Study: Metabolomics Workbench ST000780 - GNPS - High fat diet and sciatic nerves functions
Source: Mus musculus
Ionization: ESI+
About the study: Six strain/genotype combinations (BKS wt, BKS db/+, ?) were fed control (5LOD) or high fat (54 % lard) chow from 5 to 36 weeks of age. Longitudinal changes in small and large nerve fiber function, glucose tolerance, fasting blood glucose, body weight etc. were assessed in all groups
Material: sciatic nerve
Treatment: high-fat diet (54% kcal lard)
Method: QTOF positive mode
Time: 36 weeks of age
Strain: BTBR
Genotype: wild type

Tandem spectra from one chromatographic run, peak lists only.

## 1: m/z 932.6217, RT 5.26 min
MZ | Height
----- | -----
259.1688 | 100
503.1793 | 42
575.4915 | 65
575.5083 | 44
637.4274 | 10
785.4307 | 16
803.4686 | 19
819.1846 | 5
841.5141 | 4
859.5282 | 82
859.5585 | 25
872.4821 | 47
873.4651 | 32
873.5293 | 3
896.4572 | 3
896.4817 | 4
897.5447 | 6
897.5724 | 10
897.5991 | 25
897.6280 | 8
915.5618 | 4
915.5756 | 25
915.6006 | 49
915.6412 | 11
932.6290 | 89

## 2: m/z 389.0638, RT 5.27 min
MZ | Height
----- | -----
116.9683 | 32
134.9786 | 5
152.9885 | 2
195.0361 | 100
329.0062 | 1
371.0550 | 19
389.0633 | 6

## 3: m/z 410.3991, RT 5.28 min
MZ | Height
----- | -----
57.0762 | 4
58.0667 | 1
59.0630 | 2
62.0627 | 6
69.0693 | 1
71.0874 | 2
113.1308 | 5
115.0742 | 1
121.0318 | 1
143.0846 | 2
149.0244 | 52
151.0251 | 1
195.0362 | 3
232.9834 | 4
261.1460 | 5
261.1697 | 2
279.1565 | 4
336.3167 | 2
392.3857 | 7
392.4099 | 2
393.2304 | 12
393.2868 | 2
393.3162 | 9
393.3749 | 6
410.4006 | 100

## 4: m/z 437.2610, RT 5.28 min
MZ | Height
----- | -----
59.0631 | 66
86.1024 | 6
100.1113 | 14
116.9616 | 3
127.1513 | 5
149.0204 | 23
150.0234 | 6
195.0385 | 20
243.0926 | 20
256.9646 | 73
304.8996 | 3
314.9858 | 6
316.9830 | 9
316.9979 | 6
323.1258 | 6
354.9881 | 6
377.0030 | 9
420.3197 | 59
420.4138 | 3
437.2617 | 100

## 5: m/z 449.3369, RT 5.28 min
MZ | Height
----- | -----
59.0625 | 100
59.0831 | 4
116.9684 | 28
118.9866 | 7
195.0280 | 11
195.0386 | 21
244.8319 | 8
255.0025 | 43
262.8394 | 16
273.0018 | 3
388.9689 | 17
431.0215 | 35
431.0440 | 4

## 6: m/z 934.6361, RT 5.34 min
MZ | Height
----- | -----
219.1746 | 1
415.1747 | 8
471.2362 | 10
527.2988 | 16
563.2261 | 5
581.2369 | 11
583.3604 | 4
619.2855 | 6
637.2989 | 14
639.4208 | 4
675.3510 | 9
693.3607 | 20
731.4120 | 14
749.4236 | 31
787.4744 | 3
805.4854 | 10
843.5380 | 2
861.5504 | 4
899.5996 | 2
917.6080 | 1
931.6323 | 1
934.6359 | 100

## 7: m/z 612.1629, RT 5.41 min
MZ | Height
----- | -----
184.0735 | 6
185.0715 | 1
195.0324 | 1
207.0337 | 10
223.0640 | 33
223.0870 | 1
225.0421 | 2
248.9818 | 2
265.0194 | 2
266.9916 | 3
281.0512 | 100
281.0855 | 2
297.0814 | 54
299.0541 | 12
299.0638 | 6
355.0685 | 80
355.1064 | 3
357.0771 | 3
371.0825 | 3
371.1053 | 11
373.0742 | 7
373.1003 | 1
457.0096 | 6
487.0646 | 23
595.1071 | 2
595.1324 | 17
595.1641 | 10
612.1616 | 69

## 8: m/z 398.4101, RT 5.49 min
MZ | Height
----- | -----
59.0631 | 100
69.0716 | 2
71.0508 | 2
100.1126 | 4
191.0363 | 3
205.1878 | 1
278.0329 | 2
338.9675 | 3
340.3557 | 15
398.4079 | 28

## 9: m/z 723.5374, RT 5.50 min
MZ | Height
----- | -----
146.9807 | 1
540.4744 | 20
664.4626 | 26
721.2519 | 1
723.5357 | 100

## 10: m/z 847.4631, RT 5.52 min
MZ | Height
----- | -----
116.9697 | 1
195.0356 | 35
401.1987 | 3
408.2646 | 2
408.2837 | 1
409.2888 | 1
550.4681 | 2
586.5167 | 2
587.5280 | 3
588.5424 | 3
662.6118 | 16
732.5895 | 1
750.5824 | 100
752.1234 | 1
767.5842 | 11
789.6225 | 1
830.5319 | 8
830.5765 | 1
844.8118 | 2

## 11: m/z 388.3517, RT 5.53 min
MZ | Height
----- | -----
71.0866 | 1
100.1154 | 3
111.0435 | 1
116.9724 | 2
129.0547 | 7
133.0888 | 2
135.1183 | 1
147.0665 | 2
177.1134 | 2
195.0341 | 3
195.0483 | 2
241.1877 | 2
259.1842 | 1
327.0754 | 1
347.3755 | 3
371.2296 | 15
371.3142 | 11
388.3542 | 100

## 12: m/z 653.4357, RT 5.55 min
MZ | Height
----- | -----
59.0616 | 9
119.0862 | 57
195.0374 | 6
195.0512 | 2
653.4352 | 100

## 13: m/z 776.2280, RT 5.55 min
MZ | Height
----- | -----
73.0477 | 1
147.0648 | 1
149.0442 | 1
207.0327 | 2
221.0826 | 2
223.0635 | 8
266.9990 | 8
281.0500 | 22
285.0082 | 1
297.0817 | 8
299.0623 | 2
315.0909 | 1
324.9886 | 1
326.9646 | 1
341.0172 | 22
355.0692 | 54
359.0289 | 1
371.1004 | 52
389.1116 | 3
415.0385 | 4
429.0861 | 28
445.1178 | 28
503.1039 | 19
519.1378 | 7
591.5331 | 1
725.1625 | 1
741.1918 | 18
776.2286 | 100

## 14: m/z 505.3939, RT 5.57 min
MZ | Height
----- | -----
59.0636 | 100
195.0328 | 8
195.0485 | 3
296.9982 | 8
503.7771 | 10
505.3916 | 38

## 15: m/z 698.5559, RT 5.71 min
MZ | Height
----- | -----
59.0671 | 2
119.0813 | 2
120.0886 | 2
262.2526 | 30
264.2631 | 10
280.2586 | 7
500.4711 | 1
500.4843 | 8
502.4819 | 5
502.5072 | 2
518.4904 | 48
536.5239 | 2
572.4639 | 3
640.5305 | 4
663.4891 | 4
680.5383 | 100
681.4170 | 2
681.4479 | 25
681.4752 | 4
681.4941 | 2
698.5480 | 44

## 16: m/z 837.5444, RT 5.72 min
MZ | Height
----- | -----
184.0736 | 1
263.2537 | 1
575.5543 | 1
577.5159 | 100
578.5182 | 1
593.5663 | 1
607.5568 | 4
622.5915 | 2
643.2960 | 2
650.5101 | 2
651.5335 | 4
652.5350 | 45
654.6124 | 3
696.5009 | 14
737.6121 | 9
739.6190 | 7
757.6241 | 2
777.4662 | 1
778.5956 | 4
779.5363 | 7
779.5880 | 1
837.5427 | 81

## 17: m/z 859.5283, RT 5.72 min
MZ | Height
----- | -----
100.1126 | 1
184.0726 | 1
283.0189 | 10
577.5161 | 4
599.4962 | 1
617.5039 | 1
713.4368 | 1
760.5664 | 1
779.5984 | 1
800.4806 | 1
856.7670 | 1
859.5234 | 100

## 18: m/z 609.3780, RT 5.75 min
MZ | Height
----- | -----
59.0628 | 12
104.1069 | 3
125.0007 | 1
184.0729 | 15
185.0767 | 2
195.0357 | 3
258.1118 | 1
415.2070 | 8
425.3847 | 1
426.3917 | 1
427.0164 | 1
591.4529 | 10
607.4853 | 2
609.3778 | 100

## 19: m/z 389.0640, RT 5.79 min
MZ | Height
----- | -----
116.9685 | 29
134.9787 | 4
152.9891 | 2
195.0365 | 100
329.0081 | 1
371.0544 | 21
389.0644 | 6

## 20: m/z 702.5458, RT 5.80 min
MZ | Height
----- | -----
125.0047 | 2
155.0109 | 4
184.0737 | 100
185.0776 | 16
195.0351 | 6
266.2805 | 5
280.2681 | 26
281.0482 | 4
282.2773 | 46
308.2941 | 62
313.2798 | 4
339.2840 | 14
341.0137 | 4
355.0684 | 11
364.2568 | 7
371.1016 | 16
371.1307 | 3
429.0786 | 11
429.0972 | 3
472.4044 | 6
473.4018 | 11
503.2909 | 9
548.5392 | 3
576.5039 | 25
576.5328 | 8
667.4853 | 5
700.2980 | 6

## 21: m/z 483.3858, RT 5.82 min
MZ | Height
----- | -----
57.0742 | 1
89.0600 | 2
99.0255 | 2
117.0368 | 25
185.1878 | 1
195.0377 | 11
199.1181 | 2
270.2746 | 2
283.1791 | 7
409.3507 | 26
483.3920 | 100

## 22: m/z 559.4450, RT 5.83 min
MZ | Height
----- | -----
59.0634 | 100
195.0336 | 11
445.9638 | 6
559.4411 | 24

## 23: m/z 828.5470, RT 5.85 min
MZ | Height
----- | -----
184.0764 | 42
195.0359 | 10
264.2664 | 27
308.2984 | 44
309.3054 | 19
313.2736 | 52
341.3079 | 27
457.2002 | 14
458.2007 | 21
551.5056 | 100
551.5729 | 16
568.5736 | 21
569.5035 | 17
569.5599 | 55
569.5977 | 22
599.4932 | 15
603.5153 | 17
634.4714 | 21
648.5750 | 19
648.5984 | 19
731.6200 | 55
741.4612 | 65
748.5999 | 63
769.4744 | 10
810.6345 | 25
810.6641 | 45
811.5732 | 19
811.5914 | 30

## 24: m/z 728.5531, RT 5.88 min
MZ | Height
----- | -----
184.0734 | 17
185.0750 | 2
195.0404 | 2
253.0894 | 1
264.2693 | 2
308.2961 | 65
337.2743 | 1
339.2859 | 9
390.2868 | 5
446.2877 | 1
459.0248 | 1
530.5031 | 2
548.5291 | 1
585.4846 | 2
585.5154 | 3
587.5409 | 4
611.4573 | 1
710.5855 | 1
728.5521 | 100

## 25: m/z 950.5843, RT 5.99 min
MZ | Height
----- | -----
184.0742 | 10
627.5206 | 2
756.5498 | 100
890.5280 | 3
950.5823 | 32

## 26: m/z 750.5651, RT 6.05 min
MZ | Height
----- | -----
184.0727 | 51
299.2547 | 2
339.2986 | 6
341.3008 | 6
342.2895 | 3
354.2824 | 4
361.2785 | 4
563.5402 | 6
564.5266 | 3
564.5507 | 7
565.5460 | 58
577.5166 | 45
591.5393 | 4
602.5058 | 8
609.4875 | 100
624.5005 | 18
624.5336 | 5
732.5506 | 8
748.1495 | 3
748.1611 | 5

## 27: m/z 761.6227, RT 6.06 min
MZ | Height
----- | -----
125.0011 | 2
184.0737 | 89
185.0774 | 9
576.5089 | 4
620.5389 | 2
703.5719 | 100

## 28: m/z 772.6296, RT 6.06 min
MZ | Height
----- | -----
184.0724 | 2
264.2683 | 8
265.2522 | 2
290.2835 | 2
305.2837 | 1
336.2910 | 17
339.2897 | 100
387.2956 | 1
419.2562 | 3
434.2670 | 8
506.2873 | 5
508.2990 | 1
562.5592 | 3
574.5547 | 12
576.5666 | 3
587.5386 | 11
592.5632 | 14
610.5689 | 1
610.5885 | 1
629.5391 | 2
631.5069 | 2
754.5488 | 2
754.6116 | 44
770.0374 | 1
770.0814 | 1

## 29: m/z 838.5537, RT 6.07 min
MZ | Height
----- | -----
651.5294 | 2
652.5361 | 2
653.5474 | 100
697.5173 | 22
838.5526 | 83

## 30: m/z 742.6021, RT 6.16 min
MZ | Height
----- | -----
250.2538 | 4
262.2538 | 24
264.2681 | 1
280.2641 | 2
300.2901 | 2
532.5088 | 7
544.5082 | 35
546.5239 | 4
562.5190 | 41
580.5289 | 4
599.5011 | 4
600.5035 | 6
601.5090 | 46
627.5301 | 2
724.5706 | 100

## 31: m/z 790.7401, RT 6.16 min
MZ | Height
----- | -----
184.0737 | 7
369.3519 | 100
386.3814 | 2
387.3612 | 1
404.3886 | 33
591.5347 | 4
603.5331 | 7
604.5349 | 10
605.5425 | 87
649.5167 | 10
732.5543 | 1
790.7334 | 2

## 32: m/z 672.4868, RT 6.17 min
MZ | Height
----- | -----
133.0877 | 4
185.0852 | 3
279.2322 | 6
285.2450 | 100
290.2928 | 5
303.2590 | 3
309.2392 | 3
311.2599 | 40
341.2976 | 4
341.3105 | 10
362.2472 | 25
371.2757 | 3
388.2594 | 64
399.2758 | 11
408.2543 | 7
413.2921 | 3
427.3019 | 10
434.2655 | 6
475.0095 | 4
509.4361 | 3
523.4652 | 10
531.4791 | 55
547.0297 | 12
559.0627 | 5
637.5354 | 37
654.4808 | 9
655.5598 | 4
670.3257 | 3

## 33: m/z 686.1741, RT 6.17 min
MZ | Height
----- | -----
207.0283 | 9
221.0866 | 2
223.0651 | 21
225.0416 | 9
267.0006 | 19
268.9749 | 4
281.0533 | 58
297.0857 | 19
299.0607 | 5
341.0027 | 3
341.0193 | 4
355.0723 | 100
371.1027 | 67
373.0678 | 3
373.0897 | 1
429.0888 | 16
445.1274 | 4
651.5098 | 1
669.1581 | 16
686.1804 | 77

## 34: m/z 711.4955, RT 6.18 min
MZ | Height
----- | -----
134.9821 | 2
184.0766 | 3
185.0766 | 1
186.0685 | 1
187.0834 | 1
252.2596 | 1
264.2669 | 2
264.2837 | 1
282.2746 | 2
326.2660 | 1
469.2685 | 2
483.2883 | 2
497.3185 | 1
577.5078 | 3
577.5503 | 1
585.5364 | 1
599.4982 | 12
711.4950 | 100

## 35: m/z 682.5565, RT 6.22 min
MZ | Height
----- | -----
119.0870 | 14
120.0898 | 4
133.0646 | 1
252.2710 | 2
256.2607 | 1
264.2693 | 23
266.2896 | 1
282.2838 | 2
490.5068 | 1
502.4967 | 8
504.5159 | 1
520.5107 | 5
562.3884 | 1
680.2991 | 1
680.3506 | 1
680.3727 | 1
682.5568 | 100

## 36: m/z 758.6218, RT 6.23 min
MZ | Height
----- | -----
59.0632 | 4
184.0729 | 36
185.0770 | 4
186.0774 | 2
264.2701 | 4
502.4955 | 2
520.5085 | 9
538.5224 | 2
578.5732 | 1
604.5298 | 1
615.5328 | 2
617.5081 | 1
629.5375 | 3
682.5612 | 21
700.5654 | 8
740.6205 | 1
756.1751 | 1
758.6163 | 100

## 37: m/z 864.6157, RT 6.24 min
MZ | Height
----- | -----
184.0743 | 11
679.5633 | 26
723.5300 | 7
766.6428 | 2
804.5028 | 1
806.5671 | 100

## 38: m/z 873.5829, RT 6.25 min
MZ | Height
----- | -----
184.0742 | 34
185.0754 | 4
573.4897 | 4
575.4983 | 4
579.5497 | 3
596.5907 | 7
597.5854 | 4
597.6052 | 7
600.4949 | 5
613.5535 | 100
614.5891 | 4
614.6080 | 6
688.6274 | 8
688.6671 | 3
705.5857 | 4
707.5378 | 3
733.5405 | 4
739.6322 | 5
741.6241 | 5
757.6699 | 5
759.6400 | 3
759.6661 | 4
776.6489 | 9
813.5167 | 8
815.6346 | 4
839.6060 | 17
856.6187 | 5
873.5854 | 50

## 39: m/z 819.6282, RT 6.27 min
MZ | Height
----- | -----
59.0636 | 2
184.0733 | 23
185.0746 | 6
264.2673 | 2
628.6038 | 2
630.5497 | 1
630.5615 | 3
633.5621 | 2
634.5801 | 7
634.5978 | 2
639.6567 | 2
706.5497 | 1
732.5515 | 93
739.6057 | 6
739.6260 | 3
739.6504 | 2
760.5908 | 3
761.5804 | 100
761.6362 | 8
806.5717 | 1

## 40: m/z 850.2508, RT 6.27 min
MZ | Height
----- | -----
147.0646 | 1
149.0455 | 1
207.0340 | 1
221.0854 | 2
223.0663 | 3
266.9981 | 5
281.0508 | 10
297.0824 | 4
299.0632 | 1
341.0182 | 11
353.9608 | 1
355.0689 | 48
359.0246 | 1
371.1007 | 35
415.0394 | 2
429.0859 | 18
445.1176 | 22
463.1326 | 1
503.1031 | 5
519.1386 | 4
577.1238 | 3
593.1504 | 2
665.5489 | 1
790.5034 | 1
799.1757 | 1
815.2065 | 18
847.5020 | 1
850.2482 | 100

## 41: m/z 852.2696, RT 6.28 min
MZ | Height
----- | -----
223.0639 | 14
266.9991 | 14
281.0515 | 26
282.0522 | 11
283.0510 | 15
297.0812 | 11
341.0197 | 26
342.0187 | 13
343.0155 | 19
355.0706 | 100
356.0698 | 53
357.0685 | 71
371.1016 | 72
372.1009 | 37
373.1003 | 54
429.0885 | 28
430.0885 | 17
431.0848 | 35
445.1195 | 36
446.1216 | 23
447.1185 | 43
503.1077 | 8
504.1040 | 8
505.1054 | 14
521.1398 | 12
579.1195 | 8
667.5555 | 11
817.2085 | 74

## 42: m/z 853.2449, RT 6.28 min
MZ | Height
----- | -----
223.0662 | 2
281.0518 | 4
282.0516 | 3
283.0474 | 2
297.0820 | 2
341.0189 | 3
342.0182 | 3
343.0152 | 3
344.0201 | 2
355.0709 | 10
356.0709 | 13
357.0693 | 12
358.0695 | 7
371.0997 | 7
372.1010 | 9
373.0988 | 9
374.1027 | 6
429.0907 | 3
430.0878 | 4
431.0876 | 5
432.0862 | 4
445.1223 | 3
446.1198 | 5
447.1164 | 5
448.1191 | 5
504.1108 | 2
818.2101 | 16
853.2442 | 100

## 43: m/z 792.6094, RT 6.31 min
MZ | Height
----- | -----
353.2873 | 1
605.5479 | 23
606.5514 | 32
607.5522 | 100
734.5580 | 2

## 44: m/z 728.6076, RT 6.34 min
MZ | Height
----- | -----
184.0756 | 1
251.2593 | 2
262.2533 | 14
263.2563 | 18
264.2608 | 9
280.2641 | 2
281.2677 | 2
339.2901 | 3
516.5118 | 2
517.5167 | 1
518.5176 | 2
528.5121 | 3
529.5300 | 2
530.5181 | 8
532.5344 | 1
546.5242 | 6
547.5270 | 11
548.5313 | 30
564.5403 | 3
565.5328 | 2
566.5414 | 5
587.5024 | 13
669.4581 | 1
708.5615 | 1
710.5817 | 100

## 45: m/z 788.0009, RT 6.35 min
MZ | Height
----- | -----
59.0639 | 1
86.0996 | 1
184.0738 | 28
185.0735 | 1
603.4758 | 1
603.5327 | 100
605.5438 | 1
607.5841 | 3
711.5977 | 2
729.5747 | 2
729.5968 | 3
769.6587 | 4

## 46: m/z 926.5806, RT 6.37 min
MZ | Height
----- | -----
184.0741 | 11
732.5527 | 100
926.5822 | 22

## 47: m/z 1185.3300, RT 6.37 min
MZ | Height
----- | -----
605.5478 | 70
606.5526 | 10
790.5555 | 100
791.5583 | 10

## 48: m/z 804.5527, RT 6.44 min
MZ | Height
----- | -----
146.9827 | 1
184.0732 | 1
339.2891 | 1
599.5011 | 1
605.5487 | 54
619.5617 | 1
621.4850 | 11
689.6425 | 1
744.5542 | 1
745.4759 | 11
804.5556 | 100

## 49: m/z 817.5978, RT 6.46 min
MZ | Height
----- | -----
184.0741 | 14
185.0768 | 2
631.5652 | 7
632.5683 | 67
676.5369 | 1
758.5679 | 8
759.5716 | 100

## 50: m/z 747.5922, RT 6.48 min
MZ | Height
----- | -----
124.9998 | 1
184.0737 | 28
185.0768 | 1
339.2914 | 1
340.2935 | 1
567.5552 | 1
585.5577 | 1
603.5319 | 1
604.5376 | 13
606.5422 | 1
729.5840 | 1
730.5483 | 1
747.5936 | 100

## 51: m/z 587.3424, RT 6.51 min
MZ | Height
----- | -----
116.9708 | 1
164.9812 | 2
164.9895 | 2
179.0024 | 4
195.0356 | 9
224.9859 | 2
247.0634 | 8
261.0847 | 3
307.0734 | 2
321.0868 | 2
427.2527 | 100
427.2973 | 1
471.2329 | 4
505.4236 | 2
552.4959 | 1
552.5158 | 1
553.3016 | 4
569.3283 | 14
